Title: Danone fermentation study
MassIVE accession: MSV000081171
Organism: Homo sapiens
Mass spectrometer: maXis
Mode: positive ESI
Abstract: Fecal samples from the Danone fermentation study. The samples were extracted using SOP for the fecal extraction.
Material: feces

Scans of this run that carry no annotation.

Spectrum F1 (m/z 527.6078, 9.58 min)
119.131 4
163.187 4
215.184 14
243.229 14
244.233 4
506.690 10
509.688 5
525.601 4
526.058 5
527.606 100

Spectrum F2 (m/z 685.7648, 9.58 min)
401.383 85
402.386 20
403.398 5
569.544 6
628.995 7
647.608 6
667.860 8
683.743 14
683.820 5
685.763 100

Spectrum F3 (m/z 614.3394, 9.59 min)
81.062 33
99.118 43
108.127 100
117.135 93
157.183 39
175.202 66
233.264 49
273.293 32
447.464 49
611.697 39

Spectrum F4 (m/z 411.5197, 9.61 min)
81.101 100
95.123 92
107.128 77
123.164 69
133.155 57
161.155 100
176.182 52
177.227 82
185.208 68
259.303 53

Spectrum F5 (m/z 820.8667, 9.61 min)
99.119 13
157.182 24
175.200 7
798.365 9
798.882 7
816.886 11
817.902 20
818.393 27
818.893 46
820.869 100

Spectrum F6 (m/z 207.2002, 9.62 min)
83.093 6
84.080 3
124.133 22
125.122 4
148.142 37
149.142 2
150.038 2
165.176 80
166.161 36
207.203 100

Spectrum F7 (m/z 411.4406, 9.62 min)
135.144 2
149.160 2
161.127 4
162.131 2
163.142 2
163.178 3
175.142 3
186.221 2
275.325 3
411.440 100

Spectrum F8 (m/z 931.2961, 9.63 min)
87.060 12
563.482 12
621.534 13
679.589 10
737.646 11
907.790 10
928.318 27
928.833 20
929.341 53
931.300 100

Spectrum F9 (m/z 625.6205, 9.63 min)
81.047 8
186.160 8
247.880 11
267.230 8
351.287 8
438.378 7
467.395 6
621.545 6
623.583 8
625.618 100

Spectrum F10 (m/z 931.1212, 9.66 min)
87.044 14
505.337 4
621.420 4
737.505 4
907.619 8
908.119 10
928.145 20
928.644 28
929.158 23
931.122 100

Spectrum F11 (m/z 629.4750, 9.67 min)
117.091 6
305.875 3
317.173 97
318.177 18
345.203 14
346.208 3
626.409 4
626.505 17
627.508 8
629.475 100

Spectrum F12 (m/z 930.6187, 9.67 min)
87.043 14
117.092 4
233.178 4
679.457 3
907.612 10
908.117 11
908.618 6
928.145 20
928.643 24
930.621 100

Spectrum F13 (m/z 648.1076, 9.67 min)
175.136 5
267.177 6
337.103 42
338.112 10
361.237 13
362.243 5
645.497 16
646.448 7
646.505 8
648.110 100

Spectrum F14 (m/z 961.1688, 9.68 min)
737.506 3
792.605 3
795.551 3
957.168 3
957.683 6
958.189 18
958.691 22
959.193 12
959.666 26
961.169 100

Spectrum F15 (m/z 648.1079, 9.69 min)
117.091 9
175.137 4
186.125 6
267.175 6
337.104 36
361.237 9
645.508 11
646.457 9
646.514 5
648.110 100

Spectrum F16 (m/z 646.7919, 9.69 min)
117.092 34
175.134 30
186.122 27
247.831 28
337.107 100
438.286 34
563.377 26
608.419 23
643.481 38
644.498 25

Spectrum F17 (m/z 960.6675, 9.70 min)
117.090 2
175.131 3
563.374 2
679.469 2
795.566 2
957.167 3
957.681 5
958.188 16
958.692 19
960.667 100

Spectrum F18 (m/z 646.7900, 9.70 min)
117.090 36
247.831 27
267.178 47
325.219 31
337.104 100
361.233 34
447.292 27
608.419 49
643.484 28
644.494 31

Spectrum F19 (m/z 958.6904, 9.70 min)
117.090 28
233.173 18
505.340 21
679.461 36
795.540 29
911.627 19
955.694 22
956.710 20
957.179 21
958.688 100

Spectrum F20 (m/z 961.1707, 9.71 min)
505.338 2
679.457 2
737.508 2
957.179 3
957.676 2
958.189 16
958.691 20
959.197 11
959.666 17
961.169 100

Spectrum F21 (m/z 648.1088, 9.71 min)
101.072 4
117.092 5
186.122 4
247.827 5
337.103 12
389.255 4
563.374 4
645.503 4
646.437 3
648.109 100

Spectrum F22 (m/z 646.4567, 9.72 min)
99.080 45
101.070 46
117.091 60
175.134 44
244.168 43
305.871 43
337.106 100
409.270 53
496.321 54
643.485 61

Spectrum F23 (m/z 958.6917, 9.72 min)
117.091 17
505.335 12
563.376 19
621.418 12
679.458 15
737.498 21
795.546 15
956.210 12
957.185 15
958.693 100

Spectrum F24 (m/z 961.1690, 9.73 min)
563.373 2
621.418 2
679.455 2
737.503 2
957.667 3
958.189 16
958.693 16
959.192 10
959.665 12
961.169 100

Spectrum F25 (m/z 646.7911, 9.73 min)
81.032 49
101.071 68
117.091 100
233.174 42
325.220 47
337.105 93
447.298 43
505.339 59
621.416 49
643.491 51

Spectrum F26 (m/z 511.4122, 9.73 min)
142.937 2
227.142 20
228.145 4
254.251 3
281.303 1
282.293 2
463.144 1
509.428 1
509.494 4
511.413 100

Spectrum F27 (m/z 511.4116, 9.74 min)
142.939 2
190.905 1
226.235 1
227.140 12
228.147 2
282.283 1
307.263 1
509.506 1
511.412 100

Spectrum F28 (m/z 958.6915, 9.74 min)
389.248 17
447.297 19
505.335 19
563.373 24
621.416 25
679.461 24
795.544 18
955.718 15
956.211 17
958.691 100

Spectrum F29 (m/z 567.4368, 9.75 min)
165.127 3
282.279 8
283.164 26
283.286 7
299.294 4
310.309 20
326.268 9
327.272 3
565.563 18
567.436 100

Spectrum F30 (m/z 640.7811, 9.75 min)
117.090 100
175.132 71
186.124 70
247.830 79
248.165 76
409.264 74
447.290 72
505.331 64
563.379 66
638.429 78

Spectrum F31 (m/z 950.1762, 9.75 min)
115.076 54
117.090 88
175.134 62
273.185 85
389.268 54
447.295 56
679.456 52
945.629 53
946.144 92
946.648 100

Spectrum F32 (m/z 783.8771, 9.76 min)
87.044 8
99.078 6
621.425 7
780.560 7
781.210 7
781.532 11
781.576 9
781.885 17
782.228 30
783.873 100

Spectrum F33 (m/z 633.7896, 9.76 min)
81.032 34
108.084 42
117.091 67
157.119 34
175.134 38
186.123 40
233.177 43
319.191 59
631.411 46
631.490 100

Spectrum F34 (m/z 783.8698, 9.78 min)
87.043 13
186.129 13
467.314 10
563.379 8
737.501 9
738.507 9
781.550 13
781.883 16
782.221 29
783.876 100

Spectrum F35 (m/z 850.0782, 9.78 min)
678.523 13
679.529 13
680.528 18
681.542 12
826.568 18
846.608 13
847.095 14
847.604 20
848.111 15
850.081 100

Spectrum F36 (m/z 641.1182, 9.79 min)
81.031 65
99.081 87
117.090 92
186.124 66
247.831 100
273.184 70
305.876 65
389.255 65
438.288 81
447.297 77

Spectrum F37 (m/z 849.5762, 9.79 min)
157.121 11
677.524 11
679.528 30
680.525 19
681.537 11
826.574 15
827.086 9
847.103 17
847.600 43
849.577 100

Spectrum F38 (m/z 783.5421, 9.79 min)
87.044 12
175.132 9
344.903 9
780.516 8
780.579 7
781.231 6
781.545 13
781.599 9
781.888 10
783.539 100

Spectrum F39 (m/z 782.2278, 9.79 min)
117.090 47
467.315 71
505.336 66
525.355 50
621.419 60
738.517 49
779.516 97
779.586 100
780.526 65
780.569 69

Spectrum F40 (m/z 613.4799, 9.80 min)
279.200 8
301.177 23
302.180 9
333.204 46
610.487 8
611.392 35
611.465 18
611.502 15
611.891 20
613.479 100

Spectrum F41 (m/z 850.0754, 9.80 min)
87.042 9
679.523 50
680.531 32
681.543 14
797.552 9
846.601 10
846.656 8
847.092 18
847.601 36
850.078 100

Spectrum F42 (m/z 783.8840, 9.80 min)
87.042 8
115.075 6
291.212 5
679.469 6
780.536 5
781.207 7
781.600 11
781.889 12
782.222 26
783.876 100

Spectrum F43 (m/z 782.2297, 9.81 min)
99.078 56
117.094 40
175.137 45
186.125 46
273.188 51
737.512 53
778.606 43
779.527 96
780.575 75
782.221 100

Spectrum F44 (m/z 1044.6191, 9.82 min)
959.631 13
960.149 8
960.667 93
961.167 100
961.674 67
962.175 31
962.676 7
963.164 3
1040.193 4
1040.676 4

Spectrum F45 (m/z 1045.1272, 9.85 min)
959.638 17
960.142 19
960.665 94
960.979 2
961.171 100
961.673 59
962.174 24
962.678 8

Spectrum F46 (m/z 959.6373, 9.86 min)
87.044 15
505.337 8
563.377 7
679.460 8
853.582 10
936.638 8
937.139 8
957.159 11
957.664 22
959.643 100

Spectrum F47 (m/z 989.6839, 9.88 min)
87.043 6
389.252 5
505.327 4
985.694 6
985.734 6
986.194 9
986.705 8
987.215 21
987.706 18
989.686 100

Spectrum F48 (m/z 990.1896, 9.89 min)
506.335 3
679.470 5
795.545 5
986.170 4
986.707 6
987.216 11
987.713 20
988.209 8
988.677 36
990.190 100

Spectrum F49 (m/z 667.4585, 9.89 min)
87.045 5
117.092 8
186.120 6
247.158 6
383.218 5
499.372 8
563.380 7
665.476 5
665.541 5
667.457 100

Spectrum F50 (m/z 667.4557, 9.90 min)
81.030 4
115.075 6
117.093 8
186.126 7
215.142 5
267.182 5
365.136 8
389.248 5
665.534 5
667.458 100

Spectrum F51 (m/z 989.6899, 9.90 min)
117.091 4
389.256 3
621.423 4
679.460 3
795.543 3
986.207 5
986.685 6
987.211 19
987.707 15
989.689 100

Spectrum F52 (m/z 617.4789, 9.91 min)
305.172 10
331.220 14
333.205 100
334.206 9
614.419 14
614.492 15
615.458 16
615.499 27
615.582 9
617.475 98

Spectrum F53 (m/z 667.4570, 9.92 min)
81.031 5
117.091 8
186.123 5
215.143 5
267.177 4
325.221 6
383.220 4
665.518 4
665.799 5
667.457 100

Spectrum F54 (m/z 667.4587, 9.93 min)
81.031 5
117.091 5
175.135 4
186.124 6
215.143 4
267.177 5
302.209 4
447.294 4
665.804 6
667.458 100

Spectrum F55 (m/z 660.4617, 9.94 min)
115.078 37
186.124 33
215.146 43
438.293 33
447.291 50
657.443 100
657.509 85
657.779 84
658.108 63
658.522 33

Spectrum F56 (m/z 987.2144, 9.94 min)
117.091 13
389.257 14
505.337 26
621.417 18
679.468 23
737.502 22
795.535 15
853.585 12
983.714 20
987.203 100

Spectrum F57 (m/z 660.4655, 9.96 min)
81.032 77
117.091 97
157.106 59
175.133 53
247.829 57
389.248 66
409.775 62
467.310 70
657.443 100
657.773 58

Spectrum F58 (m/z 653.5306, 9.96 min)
117.091 7
175.135 4
337.106 100
338.107 32
339.108 5
369.241 10
370.246 5
651.496 5
651.564 4
653.529 58

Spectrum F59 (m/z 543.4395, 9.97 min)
143.080 8
173.090 13
233.077 7
242.246 8
259.167 89
260.174 19
522.523 21
540.528 25
541.535 17
543.436 100

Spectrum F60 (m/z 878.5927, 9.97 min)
409.264 7
855.596 7
856.088 8
874.099 7
874.604 9
875.117 8
875.603 12
876.118 32
876.626 21
878.600 100

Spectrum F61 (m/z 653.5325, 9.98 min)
87.044 3
117.090 6
157.120 4
215.151 4
337.105 100
338.109 20
369.245 4
447.294 4
563.383 4
653.534 49

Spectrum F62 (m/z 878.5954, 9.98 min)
101.067 6
821.892 8
874.620 8
874.652 8
875.098 8
875.662 14
876.116 26
876.618 25
876.680 9
878.598 100

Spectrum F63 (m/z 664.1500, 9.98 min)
117.091 94
247.833 64
380.249 55
389.254 96
409.271 65
438.292 70
447.297 67
505.336 100
563.379 77
621.424 93

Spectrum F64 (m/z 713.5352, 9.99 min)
117.091 5
401.232 83
402.239 16
403.243 5
710.557 5
710.808 10
711.143 10
711.517 15
711.817 6
713.532 100

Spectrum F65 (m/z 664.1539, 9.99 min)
81.031 80
87.044 86
117.092 99
247.831 92
286.859 81
438.294 86
467.309 79
505.335 99
563.375 94
621.424 100

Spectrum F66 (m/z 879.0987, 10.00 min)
599.429 8
855.590 10
857.595 5
875.636 9
876.126 20
876.614 22
876.717 7
877.115 23
877.332 6
879.101 100

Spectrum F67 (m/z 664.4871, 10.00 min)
81.031 100
101.096 77
117.090 88
175.133 97
247.830 96
389.250 79
447.295 91
505.338 82
563.375 89
621.422 95

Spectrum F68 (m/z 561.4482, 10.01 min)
249.146 84
250.149 17
251.154 7
282.276 8
558.454 8
559.379 49
559.461 10
559.517 62
559.858 8
561.449 100

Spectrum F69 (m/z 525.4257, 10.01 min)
101.069 13
173.022 11
190.902 12
208.912 15
227.142 45
290.209 11
337.111 11
522.585 31
523.604 24
525.433 100

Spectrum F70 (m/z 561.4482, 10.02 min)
158.965 2
249.146 34
250.148 3
264.269 2
558.462 2
559.379 39
559.477 6
559.519 18
559.860 2
561.449 100

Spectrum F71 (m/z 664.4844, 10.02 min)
117.089 59
244.168 51
247.831 62
305.872 62
389.252 100
438.288 51
447.295 87
505.335 89
563.373 71
621.417 74

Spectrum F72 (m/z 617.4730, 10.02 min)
331.224 14
333.203 100
334.206 34
573.355 8
614.406 8
614.482 8
615.462 11
615.499 22
615.596 8
617.471 86

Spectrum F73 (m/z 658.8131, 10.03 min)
81.032 65
117.091 68
215.144 57
233.173 58
317.170 88
380.248 67
389.251 87
438.287 63
447.293 76
467.309 100

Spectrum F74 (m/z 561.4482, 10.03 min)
133.103 2
217.129 3
249.148 50
250.149 5
282.277 4
337.122 4
559.302 3
559.383 40
559.519 28
561.448 100

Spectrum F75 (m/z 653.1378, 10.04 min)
108.085 4
117.091 8
295.191 5
317.173 10
337.104 100
338.108 13
369.240 5
447.292 5
651.441 5
651.494 4

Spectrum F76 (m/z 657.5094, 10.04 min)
215.148 30
244.163 31
267.177 36
317.173 65
389.254 40
438.286 39
447.292 42
563.380 33
654.534 34
657.509 100

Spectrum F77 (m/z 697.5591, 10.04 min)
87.046 5
337.100 5
383.224 7
389.240 5
411.255 11
417.261 5
695.470 6
695.518 22
695.983 8
697.560 100

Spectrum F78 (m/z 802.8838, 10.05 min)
87.042 11
639.500 19
784.199 13
799.611 32
800.555 53
800.604 21
800.658 21
800.884 31
801.214 28
802.878 100

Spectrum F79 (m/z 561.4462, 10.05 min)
249.147 86
250.155 7
310.307 12
515.329 9
516.323 7
559.335 15
559.381 100
559.514 47
559.867 11
561.451 93

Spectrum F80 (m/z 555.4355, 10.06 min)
97.099 28
117.118 29
203.127 39
215.104 60
243.136 35
257.135 30
513.291 77
553.297 39
553.349 100
553.841 31

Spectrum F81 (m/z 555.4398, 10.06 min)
133.088 6
215.099 7
216.943 4
513.295 6
552.466 8
553.305 7
553.346 26
553.461 5
553.840 7
555.439 100

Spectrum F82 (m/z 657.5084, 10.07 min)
267.181 32
273.192 31
317.175 62
373.233 26
438.290 29
447.287 27
467.311 25
654.537 46
655.541 30
657.502 100

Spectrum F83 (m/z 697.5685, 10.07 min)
87.046 5
289.105 6
383.211 4
411.257 4
441.300 5
694.474 5
695.523 15
695.565 12
695.986 7
697.559 100

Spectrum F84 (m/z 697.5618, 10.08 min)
87.043 6
323.190 3
413.271 3
667.795 4
694.573 6
695.468 4
695.526 12
695.586 4
695.973 4
697.561 100

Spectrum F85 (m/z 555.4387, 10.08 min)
215.112 8
243.136 11
513.319 6
552.393 6
552.472 15
552.647 10
553.349 16
553.463 6
553.843 25
555.439 100

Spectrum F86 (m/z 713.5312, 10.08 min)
401.231 100
402.236 13
427.245 6
429.263 6
710.829 6
711.148 21
711.480 16
711.565 14
711.807 6
713.536 90

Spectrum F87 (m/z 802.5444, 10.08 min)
87.043 16
487.306 10
626.910 8
737.584 7
798.895 7
799.611 20
800.543 15
800.580 17
800.886 27
802.539 100

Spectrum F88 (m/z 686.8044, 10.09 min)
101.070 15
401.262 20
403.254 24
667.457 26
667.785 25
668.135 27
683.489 18
684.458 20
684.523 33
686.798 100

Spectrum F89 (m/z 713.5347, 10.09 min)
101.072 5
401.231 94
402.233 23
403.241 5
710.805 22
711.142 12
711.473 14
711.531 12
711.821 7
713.531 100

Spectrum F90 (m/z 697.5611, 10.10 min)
279.164 3
381.112 3
389.231 4
417.258 4
441.299 3
627.493 3
694.533 3
695.536 12
695.995 3
697.559 100

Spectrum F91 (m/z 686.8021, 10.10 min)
101.071 14
101.096 13
117.089 14
175.132 14
248.167 15
403.248 26
643.445 15
683.533 21
684.488 25
686.807 100

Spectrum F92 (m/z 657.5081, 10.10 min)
117.091 30
175.135 28
247.832 18
317.173 100
380.248 18
438.289 22
447.294 19
654.539 49
655.526 29
657.505 88

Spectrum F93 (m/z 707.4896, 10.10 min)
365.137 100
366.145 30
401.231 20
639.496 81
640.503 42
641.511 19
704.476 21
705.427 12
705.467 22
707.494 16

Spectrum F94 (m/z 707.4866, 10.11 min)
365.136 54
366.136 10
379.247 5
639.500 100
640.503 45
641.490 4
704.976 8
705.467 14
705.541 12
705.805 7

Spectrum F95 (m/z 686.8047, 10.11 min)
87.043 12
117.093 7
409.270 7
667.463 9
667.798 8
683.533 8
684.469 9
684.530 17
684.814 10
686.798 100

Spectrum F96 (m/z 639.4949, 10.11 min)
299.156 7
325.210 11
327.184 9
329.210 9
337.106 16
637.191 16
637.435 10
637.518 12
637.552 15
639.501 100

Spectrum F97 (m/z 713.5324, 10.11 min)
117.093 9
401.231 96
402.236 16
429.265 14
455.322 10
710.572 11
711.161 25
711.485 27
711.559 31
713.534 100

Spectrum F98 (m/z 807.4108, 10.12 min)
164.008 10
639.498 100
640.497 47
641.500 16
803.216 28
803.555 43
803.903 15
804.575 17
805.533 37
805.597 12

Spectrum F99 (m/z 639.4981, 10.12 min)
200.126 6
325.197 11
327.186 9
337.104 13
353.240 6
637.424 6
637.483 8
637.523 8
637.930 8
639.493 100

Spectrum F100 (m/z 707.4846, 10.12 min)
365.135 45
366.138 12
399.203 9
639.495 100
640.500 55
641.494 8
704.534 7
704.984 11
705.544 17
707.489 14
